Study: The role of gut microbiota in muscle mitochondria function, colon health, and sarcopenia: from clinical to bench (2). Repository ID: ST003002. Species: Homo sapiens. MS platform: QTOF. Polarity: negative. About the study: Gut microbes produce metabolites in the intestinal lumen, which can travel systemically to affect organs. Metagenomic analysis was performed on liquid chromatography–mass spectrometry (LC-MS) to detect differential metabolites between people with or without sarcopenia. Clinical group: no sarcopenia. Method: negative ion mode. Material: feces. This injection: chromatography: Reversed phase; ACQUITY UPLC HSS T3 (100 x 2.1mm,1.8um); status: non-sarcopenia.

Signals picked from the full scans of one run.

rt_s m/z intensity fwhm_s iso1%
41 485.048 7.0e3 1 49
41 501.025 1.5e3 1 -
42 249.978 4.2e3 3 8
42 189.957 2.6e3 3 -
42 303.024 2.5e3 6 24
42 145.098 3.4e3 3 -
42 425.039 3.1e3 4 44
42 287.110 2.3e3 4 26
42 507.042 1.7e3 3 39
42 429.120 1.5e3 5 46
43 141.017 1.4e4 3 -
43 523.016 6.8e3 3 36
43 441.014 3.2e3 3 -
43 365.031 2.7e3 3 25
43 143.991 1.5e3 3 -
43 605.019 1.4e3 3 35
43 96.961 3.4e4 2 -
43 283.028 2.0e4 3 16
43 299.003 1.1e4 3 17
43 538.990 8.2e3 2 -
43 156.991 6.1e3 3 -
43 178.951 6.0e3 3 -
43 381.005 5.2e3 2 24
43 396.979 4.5e3 2 20
43 59.015 4.3e3 3 -
43 478.982 3.3e3 2 -
43 540.990 3.1e3 3 32
43 620.992 2.4e3 2 51
43 463.008 2.4e3 2 -
43 494.955 2.0e3 2 -
43 276.928 1.9e3 3 -
43 79.958 1.6e3 4 -
43 134.961 1.6e3 2 -
44 132.031 3.0e3 3 -
44 116.973 1.8e3 3 -
45 92.929 2.7e3 2 -
45 108.903 1.7e3 2 -
45 146.046 3.4e4 3 4
45 176.981 1.4e4 3 12
45 318.992 6.6e3 2 32
45 152.937 4.7e3 2 -
45 154.934 3.5e3 2 -
45 296.946 2.7e3 2 -
45 215.033 2.3e3 2 -
45 377.085 2.0e3 2 -
45 94.926 1.6e3 2 -
45 192.959 1.6e3 3 -
46 343.037 1.3e5 3 30
46 301.026 8.7e3 6 29
46 139.007 3.9e3 2 -
46 372.063 3.4e3 2 35
46 485.047 1.9e3 2 -
46 347.033 1.7e3 3 -
46 359.014 9.8e3 2 18
46 228.036 6.7e3 3 19
46 441.014 4.0e3 2 34
46 230.051 3.6e3 3 22
46 326.013 2.3e3 2 -
46 168.028 1.5e3 6 -
47 201.026 2.7e5 3 13
47 283.028 2.1e4 2 15
47 217.003 2.0e4 3 5
47 538.991 1.1e4 2 32
47 157.036 6.7e3 3 15
47 184.002 2.5e3 5 -
47 365.030 2.4e3 3 19
47 456.991 1.5e3 2 -
47 554.968 1.5e3 2 -
47 299.003 2.0e4 2 15
47 396.979 1.2e4 2 16
47 478.982 9.5e3 2 17
47 494.956 8.6e3 2 18
47 381.005 7.6e3 3 20
47 636.967 2.9e3 2 43
47 463.007 2.7e3 3 25
47 576.958 1.4e3 2 -
48 141.017 1.8e4 2 5
48 156.991 1.2e4 2 5
48 256.067 1.9e3 2 -
48 59.015 1.1e4 4 -
48 980.013 1.9e3 20 -
49 114.056 7.7e3 2 -
49 119.035 7.1e3 2 -
49 89.025 5.2e3 2 -
49 120.063 4.7e3 3 -
49 100.041 4.3e3 2 -
49 101.025 4.0e3 3 -
49 88.041 2.5e3 7 -
49 220.082 2.3e3 2 -
49 131.082 2.3e3 5 -
49 173.094 2.2e3 2 -
49 159.078 2.1e3 3 -
49 341.108 2.1e3 4 19
49 71.014 2.0e3 2 -
49 139.051 1.8e3 3 -
49 118.051 1.7e3 3 -
49 146.046 3.7e4 2 4
49 102.056 9.5e3 2 4
49 172.062 6.9e3 2 -
49 334.075 2.9e3 2 -
49 251.077 2.8e3 3 -
49 187.108 2.5e3 3 -
49 244.093 1.6e3 2 -
49 253.092 1.5e3 4 -
49 179.056 1.4e3 4 -
50 116.072 2.1e4 2 3
50 112.986 1.6e4 3 -
50 256.059 4.5e3 3 22
50 323.098 3.4e3 3 17
50 132.030 2.2e3 2 -
50 85.030 2.1e3 3 -
50 221.067 1.6e3 3 -
50 73.030 1.4e3 2 -
50 103.040 1.4e3 2 -
50 128.036 1.1e4 3 6
50 184.073 1.1e4 2 -
50 140.083 5.6e3 2 -
50 128.072 5.6e3 3 6
50 147.030 2.5e3 3 -
50 175.072 2.2e3 2 -
50 161.045 2.2e3 3 -
50 132.067 2.2e3 2 -
50 459.170 2.1e3 3 21
50 133.015 1.8e3 3 -
50 68.996 1.5e3 4 -
50 93.046 1.4e3 2 -
51 435.127 6.8e3 3 14
51 359.075 3.3e3 2 17
51 167.021 2.7e3 2 -
51 139.007 2.6e3 3 -
51 183.016 2.0e3 2 -
51 292.103 1.7e3 2 -
51 197.068 1.6e3 2 -
51 197.032 1.5e3 2 -
51 305.087 1.4e3 3 22
51 188.056 1.2e4 2 7
51 462.145 3.1e3 2 21
51 243.062 2.1e3 3 -
51 61.989 1.9e3 3 -
51 386.094 1.5e3 2 -
51 144.067 1.4e3 3 -
52 111.020 2.5e3 3 -
52 151.026 3.6e3 7 -
53 201.026 5.0e4 3 13
53 343.037 4.0e4 3 27
53 204.000 8.1e3 3 17
53 485.048 3.8e3 2 48
53 318.992 3.3e3 2 31
53 176.981 2.8e3 4 -
53 157.035 2.4e3 3 -
53 301.026 2.2e3 3 34
53 349.009 1.9e3 3 -
53 397.008 1.8e3 3 35
53 178.978 1.6e3 4 -
54 346.012 3.8e4 3 25
54 217.003 2.0e4 3 5
54 359.015 7.1e3 2 23
54 348.986 5.7e3 4 27
54 361.988 3.0e3 3 23
54 501.025 2.4e3 2 42
54 488.024 1.7e3 2 50
54 321.967 1.7e3 3 -
54 304.001 1.6e3 3 32
54 173.013 1.6e3 3 -
54 374.991 1.6e3 2 -
54 206.975 3.2e3 5 -
54 219.978 2.3e3 5 -
56 146.966 1.9e3 7 -
56 78.035 1.5e3 5 -
56 178.951 1.6e3 6 -
59 130.088 2.7e3 4 -
60 189.957 2.3e3 13 -
61 249.978 2.5e3 13 -
64 141.868 2.6e3 11 -
64 137.036 1.5e3 2 -
65 93.047 1.8e3 2 -
65 219.849 2.8e3 3 -
65 221.848 2.6e3 4 -
65 143.865 1.9e3 6 -
65 255.821 1.6e3 3 -
65 257.819 1.4e3 3 -
66 197.808 1.3e4 2 -
66 195.811 1.1e4 2 -
66 160.842 9.0e3 2 -
66 162.839 7.7e3 2 -
66 199.805 6.2e3 2 -
66 164.837 1.9e3 3 -
67 462.145 3.0e3 2 17
67 435.126 2.3e3 2 -
67 148.043 2.2e3 2 -
67 96.960 9.8e4 6 -
67 188.056 2.6e4 2 6
67 180.067 9.1e3 2 9
67 183.016 7.4e3 2 8
67 78.035 6.7e3 2 -
67 122.025 6.4e3 2 -
67 167.021 5.9e3 2 -
67 79.958 5.1e3 5 -
67 111.020 4.1e3 3 -
67 135.031 4.0e3 2 -
67 144.066 3.0e3 2 -
67 98.957 2.8e3 36 -
67 128.036 2.6e3 2 -
67 140.010 1.5e3 2 -
68 61.989 3.9e3 3 -
68 108.020 3.7e3 3 -
68 151.026 8.5e4 3 4
68 306.058 4.4e3 3 -
68 279.038 4.2e3 2 -
69 243.062 5.8e3 3 10
70 168.047 2.6e3 3 -
72 130.088 4.7e4 3 5
72 175.025 5.8e3 4 10
72 157.014 2.6e3 4 -
74 121.045 3.9e4 4 3
74 77.055 7.5e3 4 -
74 245.909 4.0e3 4 -
74 283.883 3.2e3 4 -
74 281.886 3.2e3 4 -
74 102.028 3.1e3 4 -
74 247.906 2.3e3 5 -
75 99.009 1.4e3 4 -
75 117.020 9.7e3 4 -
75 94.030 1.5e3 5 -
76 241.884 1.9e3 4 -
76 125.874 1.7e3 22 -
77 267.074 2.5e4 3 10
77 61.989 1.7e3 5 -
78 227.067 5.3e3 4 9
78 263.044 1.9e3 4 -
78 135.031 1.9e3 4 -
78 351.932 1.6e3 4 -
78 387.908 1.5e3 4 -
79 282.084 5.6e3 4 13
86 125.036 1.4e3 4 -
86 251.078 1.3e4 4 9
87 202.072 2.2e3 7 -
90 266.089 8.2e3 5 11
92 215.887 2.4e3 5 -
93 217.884 1.6e3 5 -
94 283.068 1.4e3 7 -
96 181.037 6.8e3 5 -
96 197.032 2.7e3 5 -
98 221.849 2.3e3 25 -
99 189.957 1.4e3 96 -
99 219.851 2.8e3 25 -
103 255.899 5.7e3 5 7
103 113.025 3.0e3 5 -
103 131.035 6.0e4 4 4
103 87.046 3.3e4 4 3
103 291.876 6.7e3 4 6
103 69.035 2.2e3 5 -
103 295.870 2.0e3 4 -
103 315.988 1.6e3 4 -
104 250.983 1.6e3 5 -
108 164.072 4.3e4 3 7
109 147.046 2.3e3 4 -
109 222.039 1.5e3 6 -
111 165.042 1.4e4 3 6
112 241.083 1.3e4 3 13
112 277.060 6.1e3 3 10
112 365.947 4.1e3 3 16
112 401.924 3.0e3 4 -
112 403.921 2.8e3 3 14
112 61.989 2.4e3 6 -
112 301.104 2.1e3 4 19
112 304.078 1.9e3 4 -
113 117.056 2.0e3 4 -
118 249.978 1.6e3 102 -
121 131.035 4.3e3 4 -
121 87.045 2.5e3 4 -
121 158.082 2.2e3 3 -
123 218.103 3.7e4 3 7
123 146.082 2.2e3 3 -
123 306.991 1.8e3 3 25
123 342.968 1.7e3 4 -
123 380.941 1.6e3 3 -
123 297.084 1.5e3 3 -
126 399.033 2.9e4 4 9
126 336.037 8.0e3 4 9
126 372.014 7.3e3 4 10
126 434.004 3.2e3 5 14
126 61.989 2.6e3 10 -
126 148.018 1.9e3 4 -
126 94.992 1.6e3 4 -
128 141.868 4.3e3 97 -
129 554.139 2.4e3 5 24
131 143.865 2.8e3 72 -
131 229.156 1.6e3 4 -
133 253.120 3.8e3 3 12
135 211.047 2.4e3 3 -
136 206.046 3.5e3 3 13
136 160.040 7.2e3 4 10
138 545.128 2.7e3 3 22
138 254.067 1.8e3 3 -
139 184.062 2.9e3 3 -
139 195.053 1.3e5 3 4
139 180.029 5.4e3 3 8
139 391.111 3.6e3 2 -
140 211.047 1.1e4 3 7
142 208.114 5.1e3 3 16
142 129.056 3.0e3 5 -
143 203.083 5.1e3 3 12
144 145.051 2.4e4 3 5
144 101.061 4.1e3 3 -
145 131.071 3.7e3 4 -
145 83.051 2.7e3 3 -
145 269.915 2.2e3 3 -
146 198.033 4.0e3 3 10
148 269.067 1.6e3 2 -
151 622.195 5.3e3 4 31
153 453.198 1.6e3 4 21
154 129.056 3.8e3 5 -
155 143.071 1.4e3 7 -
156 324.022 1.8e3 3 -
161 286.002 1.7e3 4 -
162 157.087 2.2e4 3 6
162 325.006 1.4e3 3 -
162 458.261 2.0e3 3 21
169 199.098 1.7e3 4 -
170 145.051 1.6e3 3 -
171 223.061 5.6e3 3 11
171 123.045 2.0e3 3 -
177 206.046 1.2e5 3 6
177 162.056 2.1e4 3 7
177 160.040 1.4e4 3 9
177 366.887 4.4e3 3 11
177 411.082 2.7e3 3 23
177 251.030 2.0e3 4 -
177 147.033 1.9e3 3 -
177 222.040 1.5e3 2 -
177 188.035 1.4e3 3 -
182 183.083 7.9e4 3 7
182 139.093 5.2e3 3 11
182 343.923 2.5e3 4 -
182 345.920 2.4e3 3 -
183 182.076 1.7e3 3 -
184 501.270 9.1e3 3 19
184 564.264 1.8e3 3 24
185 159.066 5.5e3 3 -
185 229.098 4.6e3 3 18
185 87.046 5.6e4 3 3
187 323.117 6.2e3 5 15
190 501.270 7.2e3 2 22
190 229.098 2.9e3 3 -
190 411.106 1.4e3 3 -
195 285.171 3.1e4 2 10
195 321.147 4.8e3 3 14
195 446.012 2.3e3 2 -
195 448.008 2.0e3 3 -
195 348.165 2.3e3 2 18
196 305.069 2.0e3 4 -
199 225.067 4.1e3 5 16
199 181.077 1.5e3 6 -
200 164.837 1.7e3 210 -
201 307.085 2.5e3 3 -
201 222.077 1.9e3 4 -
202 107.051 4.2e4 3 6
202 162.839 6.3e3 209 -
202 311.881 5.1e3 3 11
202 139.040 3.9e3 3 -
202 121.029 3.5e3 3 -
202 93.035 2.5e3 3 -
202 151.040 2.2e3 3 -
202 315.875 1.5e3 3 -
202 160.842 7.0e3 204 -
202 152.036 2.5e3 3 -
203 171.066 1.9e3 3 -
207 331.118 2.1e3 3 26
209 307.122 3.6e3 3 17
212 190.051 1.3e4 3 11
212 243.124 6.2e3 3 12
212 146.062 5.2e3 3 10
212 229.144 1.5e3 3 -
213 209.046 1.8e3 10 -
215 159.066 4.7e4 2 5
215 115.077 9.1e3 3 7
215 321.904 1.8e3 3 -
215 319.907 1.6e3 3 -
215 285.171 1.9e3 3 -
215 285.928 1.4e3 8 -
216 489.212 2.2e3 3 28
217 121.029 1.4e3 4 -
218 119.053 1.6e3 23 -
219 598.355 5.2e3 3 26
220 145.087 3.3e3 22 9
220 321.145 1.8e3 3 -
220 379.179 1.7e3 3 24
222 241.108 3.2e3 3 14
223 159.066 1.6e3 3 -
224 501.269 2.1e3 2 24
226 173.082 9.3e3 3 7
232 331.121 9.1e3 4 16
232 301.165 3.7e3 3 13
232 369.922 2.1e3 3 -
232 371.920 2.0e3 3 -
232 209.082 2.9e4 3 8
232 254.067 3.5e3 3 12
236 165.056 2.2e3 3 -
236 355.049 2.0e3 4 20
